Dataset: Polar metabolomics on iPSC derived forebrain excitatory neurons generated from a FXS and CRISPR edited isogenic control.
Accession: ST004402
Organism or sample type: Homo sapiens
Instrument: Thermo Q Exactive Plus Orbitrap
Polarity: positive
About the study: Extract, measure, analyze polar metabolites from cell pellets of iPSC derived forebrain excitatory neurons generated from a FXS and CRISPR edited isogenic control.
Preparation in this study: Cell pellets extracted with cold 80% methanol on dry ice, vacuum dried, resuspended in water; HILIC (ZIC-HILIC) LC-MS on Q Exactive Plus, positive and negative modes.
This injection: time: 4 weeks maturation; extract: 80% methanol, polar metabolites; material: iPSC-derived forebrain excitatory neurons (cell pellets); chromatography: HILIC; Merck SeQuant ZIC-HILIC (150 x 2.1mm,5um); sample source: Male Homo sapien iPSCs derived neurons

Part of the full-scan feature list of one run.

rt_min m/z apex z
12.25 104.037 1.9e4 -
12.25 164.128 1.9e4 -
12.25 240.925 1.9e4 -
12.27 303.921 7.4e4 -
12.27 299.949 3.7e4 -
12.27 325.903 2.3e4 -
12.27 405.199 2.2e4 -
12.30 146.980 4.1e5 -
12.30 276.974 3.3e4 -
12.30 170.093 1.7e4 -
12.30 103.055 1.7e4 -
12.30 240.108 1.6e4 -
12.32 83.061 2.5e5 -
12.32 382.853 3.0e4 -
12.32 188.129 2.9e4 -
12.32 117.139 2.1e4 -
12.32 120.056 2.0e4 -
12.32 496.807 1.9e4 -
12.32 235.180 1.8e4 -
12.34 70.066 2.7e5 1
12.34 205.004 4.4e4 -
12.34 184.133 2.2e4 -
12.37 360.871 2.0e4 -
12.37 395.893 1.8e4 -
12.37 87.045 1.8e4 -
12.39 156.150 2.4e4 -
12.39 242.907 2.3e4 -
12.39 360.912 2.1e4 -
12.39 167.081 2.1e4 -
12.39 223.154 1.8e4 -
12.39 220.097 1.8e4 -
12.39 172.146 1.5e4 -
12.42 100.112 3.7e5 -
12.42 284.889 4.4e4 -
12.42 106.053 2.8e4 -
12.42 242.999 2.6e4 -
12.42 108.056 1.8e4 -
12.44 218.984 2.1e5 -
12.44 171.959 2.2e4 -
12.44 487.213 2.0e4 -
12.44 171.117 1.5e4 -
12.47 95.061 3.5e5 -
12.47 124.041 1.1e5 -
12.47 203.970 2.9e4 -
12.47 128.143 2.6e4 -
12.47 94.045 2.6e4 -
12.47 116.002 2.5e4 -
12.47 398.830 2.4e4 -
12.47 122.060 2.3e4 -
12.47 148.087 2.3e4 -
12.47 195.974 2.1e4 -
12.49 130.086 3.0e5 -
12.49 74.095 7.7e4 -
12.49 118.069 2.3e4 -
12.51 137.071 4.0e5 -
12.51 319.898 4.9e4 -
12.51 138.103 2.4e4 -
12.51 260.997 2.3e4 -
12.51 160.116 2.3e4 -
12.51 186.149 2.2e4 -
12.51 185.128 2.2e4 -
12.51 234.149 1.8e4 -
12.54 88.073 2.8e4 -
12.54 149.071 2.6e4 -
12.54 324.217 2.5e4 -
12.54 108.081 2.2e4 -
12.54 258.939 2.0e4 -
12.54 195.138 1.8e4 -
12.56 156.042 1.0e5 -
12.56 192.102 2.5e4 -
12.56 83.050 2.5e4 -
12.56 242.175 2.4e4 -
12.56 120.056 1.7e4 -
12.59 160.076 7.5e4 -
12.59 211.200 3.1e4 -
12.59 107.049 2.5e4 -
12.59 181.031 2.3e4 -
12.59 137.107 2.0e4 -
12.61 219.983 2.6e4 -
12.61 179.118 2.4e4 -
12.61 405.199 1.6e4 -
12.64 95.061 3.6e5 -
12.64 250.051 1.4e5 -
12.64 289.041 3.8e4 -
12.64 159.100 3.3e4 -
12.64 200.201 2.1e4 -
12.64 220.169 2.1e4 -
12.64 171.157 1.8e4 -
12.66 212.085 5.6e4 -
12.66 464.018 5.1e4 -
12.66 265.139 3.9e4 -
12.66 235.080 3.5e4 -
12.66 209.075 3.4e4 -
12.66 113.060 2.6e4 -
12.66 97.085 2.4e4 -
12.66 387.018 2.4e4 -
12.66 81.070 2.1e4 -
12.68 169.094 6.3e4 -
12.68 267.059 4.2e4 -
12.68 485.999 2.8e4 -
12.68 423.032 2.3e4 -
12.68 142.097 2.1e4 -
12.68 187.108 2.0e4 -
12.71 304.066 2.3e5 -
12.71 367.134 2.0e5 1
12.71 366.040 1.7e5 1
12.71 358.200 1.2e5 -
12.71 276.071 7.8e4 -
12.71 555.146 4.8e4 -
12.71 258.061 4.8e4 -
12.71 194.045 4.4e4 -
12.71 360.032 3.7e4 -
12.71 401.050 3.3e4 -
12.71 283.036 2.6e4 -
12.71 197.128 2.5e4 -
12.71 458.000 2.4e4 -
12.71 87.045 2.3e4 -
12.71 407.055 2.2e4 -
12.71 398.265 2.1e4 -
12.73 100.112 3.5e5 -
12.73 191.103 1.0e5 -
12.73 286.056 8.0e4 -
12.73 388.022 4.6e4 -
12.73 442.023 4.1e4 -
12.73 385.072 3.7e4 -
12.73 365.105 3.4e4 -
12.73 212.055 3.3e4 -
12.73 210.108 3.2e4 -
12.73 464.004 2.8e4 -
12.73 158.137 2.7e4 -
12.73 117.139 1.9e4 -
12.73 187.144 1.7e4 -
12.76 212.085 5.9e4 -
12.76 479.982 2.9e4 -
12.76 173.128 2.3e4 -
12.76 167.090 2.1e4 -
12.78 191.077 9.1e4 -
12.78 226.086 3.1e4 -
12.78 283.165 2.7e4 -
12.78 164.107 2.7e4 -
12.78 154.097 2.4e4 -
12.80 172.146 2.6e4 -
12.80 311.035 2.2e4 -
12.83 74.103 2.9e4 -
12.83 195.138 2.0e4 -
12.85 100.112 3.6e5 -
12.85 129.139 3.1e4 -
12.85 289.053 2.1e4 -
12.85 104.037 2.0e4 -
12.85 122.060 1.6e4 -
12.88 373.321 2.4e4 -
12.88 106.053 2.3e4 -
12.88 277.967 2.2e4 -
12.88 146.137 2.1e4 -
12.90 124.041 1.2e5 -
12.90 242.999 2.8e4 -
12.90 228.170 2.4e4 -
12.93 280.162 3.4e4 -
12.93 118.100 3.0e4 -
12.93 203.184 2.9e4 -
12.93 322.965 2.2e4 -
12.93 458.848 1.8e4 -
12.95 96.081 2.4e5 -
12.95 118.082 6.5e4 -
12.95 376.848 2.6e4 -
12.95 184.133 2.3e4 -
12.95 113.060 1.9e4 -
12.95 260.880 1.6e4 -
12.97 95.061 3.9e5 -
12.97 120.091 5.0e4 -
12.97 251.160 3.1e4 -
12.97 156.981 3.1e4 -
12.97 105.954 2.9e4 -
12.97 252.144 2.3e4 -
12.97 137.107 2.2e4 -
13.00 121.084 2.4e4 -
13.00 88.079 2.3e4 -
13.00 234.149 2.0e4 -
13.00 159.076 2.0e4 -
13.02 179.154 5.9e4 -
13.02 227.102 2.6e4 -
13.02 220.169 2.2e4 -
13.02 195.138 2.2e4 -
13.02 220.097 2.1e4 -
13.02 195.968 2.1e4 -
13.02 340.884 1.7e4 -
13.05 118.091 6.7e4 -
13.05 140.068 6.0e4 -
13.05 116.002 2.6e4 -
13.05 166.134 2.4e4 -
13.05 179.118 2.3e4 -
13.07 146.165 2.9e4 -
13.07 232.169 2.5e4 -
13.07 159.100 2.4e4 -
13.07 133.086 2.1e4 -
13.07 341.880 2.1e4 -
13.07 171.157 1.9e4 -
13.12 149.071 2.5e4 -
13.12 137.082 1.9e4 -
13.14 70.066 2.8e5 -
